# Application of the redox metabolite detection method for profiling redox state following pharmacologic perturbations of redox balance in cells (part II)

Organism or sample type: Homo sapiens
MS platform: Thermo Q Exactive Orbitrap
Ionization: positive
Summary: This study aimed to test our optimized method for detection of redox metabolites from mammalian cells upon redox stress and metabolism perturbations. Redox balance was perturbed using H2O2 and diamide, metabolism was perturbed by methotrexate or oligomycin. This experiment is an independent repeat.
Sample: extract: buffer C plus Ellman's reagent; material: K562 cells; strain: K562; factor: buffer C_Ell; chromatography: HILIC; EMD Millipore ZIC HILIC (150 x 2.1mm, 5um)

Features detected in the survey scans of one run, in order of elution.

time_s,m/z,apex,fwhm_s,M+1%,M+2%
571,502.066,3.0e5,17,-,-
571,120.044,2.3e5,9,-,-
571,226.180,2.0e5,9,-,-
571,148.097,2.0e5,9,-,-
571,122.096,1.7e5,11,-,-
571,178.071,1.6e5,9,-,-
571,334.196,8.2e4,9,-,-
573,252.107,9.7e5,9,-,-
573,384.114,5.3e5,9,-,-
573,363.187,4.3e5,9,-,-
573,338.341,3.7e5,19,-,-
573,195.122,2.7e5,21,-,-
575,536.164,3.2e5,9,-,-
580,71.073,5.5e5,13,-,-
582,183.734,7.3e5,17,-,-
582,91.784,4.4e5,11,-,-
584,641.736,7.4e5,9,-,-
584,166.062,7.2e5,13,-,-
584,80.973,6.0e5,15,-,-
584,184.415,5.5e5,21,-,-
584,131.034,3.8e5,9,-,-
586,184.041,8.1e5,13,-,-
590,184.103,7.1e5,9,-,-
590,129.138,5.3e5,21,-,-
592,405.197,4.7e5,9,-,-
592,184.057,4.7e5,13,-,-
592,76.459,4.0e5,11,-,-
592,76.457,2.7e5,13,-,-
595,110.071,8.2e5,15,-,-
595,376.026,8.1e5,11,-,-
595,144.065,5.8e5,13,-,-
595,74.024,4.8e5,11,-,-
595,165.088,3.4e5,15,-,-
595,272.999,2.6e5,11,-,-
595,112.112,2.3e5,15,-,-
595,280.102,2.1e5,9,-,-
597,505.100,8.8e5,13,-,-
597,157.080,5.1e5,19,-,-
597,274.068,4.5e5,13,-,-
597,116.070,3.7e5,58,-,-
597,716.154,2.8e5,13,-,-
597,298.096,2.7e5,13,-,-
597,132.065,2.5e5,13,-,-
597,86.060,1.1e5,9,-,-
599,843.129,7.7e5,9,-,-
599,170.092,2.9e5,47,-,-
599,271.103,1.6e5,11,-,-
601,448.047,9.2e5,15,29,-
601,184.092,2.5e5,13,-,-
601,123.040,2.1e5,39,-,-
601,158.154,1.7e5,9,-,-
601,79.021,1.2e5,9,-,-
601,159.117,9.5e4,9,-,-
603,677.130,6.7e5,9,-,-
603,310.112,6.2e5,13,-,-
603,927.138,5.5e5,9,-,-
603,361.051,3.8e5,13,-,-
603,420.331,3.6e5,440,-,-
603,738.084,2.9e5,9,-,-
603,127.061,2.9e5,11,-,-
603,544.121,2.5e5,13,-,-
603,433.330,2.1e5,9,-,-
603,609.115,1.1e5,9,-,-
605,606.144,6.4e5,11,-,-
605,275.052,4.9e5,13,-,-
605,90.055,4.1e5,13,-,-
605,377.098,3.7e5,11,-,-
605,348.069,3.3e5,28,-,-
605,184.051,2.3e5,15,-,-
605,850.105,1.5e5,9,-,-
605,308.064,9.4e4,5,-,-
605,446.062,8.5e4,11,-,-
605,91.771,7.0e4,11,-,-
607,216.014,9.1e5,19,-,-
607,325.042,8.1e5,15,-,-
607,845.148,6.9e5,9,-,-
607,761.139,6.9e5,9,-,-
607,194.032,6.2e5,11,-,-
607,343.112,6.0e5,9,-,-
607,656.095,5.0e5,11,-,-
607,184.005,4.9e5,17,-,-
607,257.041,4.1e5,15,-,-
607,639.071,4.1e5,15,-,-
607,325.101,3.8e5,9,-,-
607,195.017,3.8e5,13,-,-
607,296.063,3.7e5,11,-,-
607,290.020,3.4e5,13,-,-
607,405.067,3.0e5,11,-,-
607,867.130,2.4e5,9,-,-
607,367.077,2.1e5,11,-,-
607,315.058,1.9e5,13,-,-
607,946.148,1.6e5,11,-,-
607,119.085,1.6e5,263,-,-
607,123.979,1.4e5,9,-,-
607,275.038,1.3e5,13,-,-
607,136.048,1.3e5,11,-,-
607,104.078,1.0e5,15,-,-
610,234.024,7.9e5,22,-,-
610,616.044,5.3e5,11,-,-
610,166.071,5.2e5,19,-,-
610,205.082,5.1e5,13,-,-
610,300.083,4.4e5,11,-,-
610,168.065,3.5e5,15,-,-
610,757.086,3.1e5,13,-,-
610,625.114,2.6e5,11,-,-
610,428.178,2.6e5,15,-,-
610,456.148,2.4e5,11,-,-
610,760.582,2.4e5,37,51,-
610,105.104,2.1e5,17,-,-
610,97.028,1.9e5,15,-,-
610,75.100,1.8e5,158,-,-
610,536.078,1.7e5,9,-,-
610,572.066,1.7e5,9,-,-
610,202.107,1.5e5,9,-,-
610,112.050,1.2e5,17,-,-
610,241.154,1.1e5,202,-,-
610,90.091,1.1e5,28,-,-
610,330.008,1.0e5,196,-,-
610,786.598,1.0e5,11,-,-
612,405.008,8.4e5,15,-,-
612,615.153,6.0e5,13,24,-
612,239.031,5.7e5,11,-,-
612,422.035,4.5e5,15,-,-
612,841.104,3.6e5,13,-,-
612,144.982,3.1e5,165,-,-
612,263.054,2.0e5,19,-,-
612,228.232,1.8e5,523,-,-
612,126.055,1.7e5,26,-,-
612,252.997,1.5e5,13,-,-
614,324.058,4.4e5,15,-,-
614,171.005,2.6e5,11,-,-
614,262.038,2.5e5,15,-,-
614,175.082,1.9e5,11,-,-
614,417.090,1.6e5,28,-,-
614,404.022,1.3e5,13,-,-
614,219.174,1.2e5,241,-,-
614,863.086,1.2e5,9,-,-
614,123.044,1.0e5,9,-,-
614,342.139,9.4e4,13,-,-
614,510.193,9.1e4,11,-,-
614,125.090,8.6e4,33,-,-
614,120.055,7.2e4,15,-,-
616,630.070,8.7e5,17,20,-
616,104.111,3.7e5,17,-,-
616,260.052,3.2e5,11,-,-
616,791.153,1.3e5,11,-,-
616,376.053,1.0e5,9,-,-
616,132.121,9.5e4,15,-,-
616,237.996,8.8e4,15,-,-
616,297.034,8.7e4,13,-,-
616,127.061,7.5e4,11,-,-
616,464.373,7.1e4,9,-,-
618,360.149,4.6e5,26,-,-
618,184.085,3.0e5,13,-,-
618,868.136,2.8e5,15,-,-
618,191.066,2.6e5,22,-,-
618,652.051,2.4e5,13,-,-
618,266.109,1.7e5,11,-,-
618,104.111,1.4e5,20,-,-
618,283.122,1.3e5,33,-,-
618,388.181,8.1e4,9,-,-
618,878.316,6.5e4,9,-,-
618,131.162,6.2e4,13,-,-
618,532.384,6.1e4,9,-,-
620,129.138,7.3e5,9,-,-
620,255.064,3.9e5,11,-,-
620,265.096,1.5e5,17,-,-
620,318.129,9.7e4,20,-,-
620,340.027,7.8e4,11,-,-
620,528.053,7.5e4,15,-,-
620,158.081,5.9e4,20,-,-
620,448.033,5.8e4,13,-,-
620,399.250,5.6e4,13,-,-
623,365.105,3.3e5,15,-,-
623,400.147,2.1e5,17,-,-
623,171.138,1.5e5,484,-,-
623,347.167,1.4e5,9,-,-
623,258.662,1.1e5,24,-,-
623,261.155,9.3e4,13,-,-
623,235.169,8.4e4,33,-,-
623,262.151,8.3e4,11,-,-
623,236.998,7.8e4,9,-,-
623,147.162,6.8e4,11,-,-
623,228.037,6.4e4,9,-,-
625,158.165,4.2e5,52,12,-
625,235.092,4.1e5,20,-,-
625,263.012,2.6e5,11,-,-
625,123.074,2.5e5,22,-,-
625,349.054,2.2e5,15,-,-
625,492.008,2.1e5,22,-,-
625,730.236,1.4e5,9,-,-
625,294.053,1.4e5,143,-,-
625,175.119,1.3e5,15,-,-
625,450.018,1.2e5,28,-,-
625,174.998,1.2e5,9,-,-
625,204.134,1.1e5,9,-,-
625,297.084,1.0e5,17,-,-
625,328.011,1.0e5,24,-,-
625,233.041,1.0e5,9,-,-
625,464.043,8.3e4,13,-,-
